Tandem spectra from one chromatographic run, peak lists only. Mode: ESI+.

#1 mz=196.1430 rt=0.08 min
m/z  Abundance
69.9590  17
71.9386  7
73.0294  6
112.0454  20
113.9455  100
137.0336  3
154.0758  5
154.0889  10
154.0952  15
154.9677  63
179.0821  4
179.1180  7

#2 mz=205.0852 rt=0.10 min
m/z  Abundance
81.0708  14
83.9993  5
84.9989  52
103.0085  20
118.0850  100
145.0114  39
145.0540  6
160.9515  7
169.9591  7
170.0935  21
188.1067  51

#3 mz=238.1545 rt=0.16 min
m/z  Abundance
84.0776  33
88.1091  100
98.9736  11
112.0493  10
137.0256  12
137.0630  8
152.9236  13
154.0532  13
154.0919  23
155.0751  9
196.0986  25
196.1369  57
196.9091  30
221.1378  10

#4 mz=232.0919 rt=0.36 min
m/z  Abundance
85.0317  9
173.0858  5
197.1163  3
215.0894  2
215.1274  8
232.0905  100

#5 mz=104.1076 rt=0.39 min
m/z  Abundance
58.0653  21
59.0733  2
60.0809  29
104.1042  100

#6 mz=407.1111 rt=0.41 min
m/z  Abundance
100.1172  3
144.9280  4
223.1063  4
294.2309  1
390.2008  6
407.1156  100

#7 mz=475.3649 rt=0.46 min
m/z  Abundance
88.0761  2
88.1135  32
89.1160  7
100.1131  5
292.2022  2
376.2584  59
388.1857  1
473.8584  2
475.3633  100

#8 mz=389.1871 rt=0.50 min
m/z  Abundance
88.1147  3
105.0687  48
106.0733  24
107.0795  11
119.0487  4
121.0632  7
122.0722  8
269.1218  9
372.2422  9
389.1870  100

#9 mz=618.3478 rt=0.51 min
m/z  Abundance
129.0520  5
183.1041  4
201.1123  19
231.1663  2
255.1628  2
311.1500  3
329.1620  5
365.1874  2
383.2081  2
401.2164  17
529.2630  13
583.3288  3
601.3223  47
618.3482  100

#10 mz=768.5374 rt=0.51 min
m/z  Abundance
376.2586  100
393.2856  64
751.5101  13
768.5375  19

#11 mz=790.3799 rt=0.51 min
m/z  Abundance
105.0705  6
121.0641  3
267.1218  8
281.1027  2
387.1799  100
404.2060  60
414.2136  13
415.2186  14
790.3776  21

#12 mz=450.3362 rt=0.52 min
m/z  Abundance
74.0976  77
75.0960  14
376.2714  8
377.2658  100

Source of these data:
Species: Mus musculus
Enos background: +/+
Health: control
Genotype: db/m
Material: sciatic nerve
Data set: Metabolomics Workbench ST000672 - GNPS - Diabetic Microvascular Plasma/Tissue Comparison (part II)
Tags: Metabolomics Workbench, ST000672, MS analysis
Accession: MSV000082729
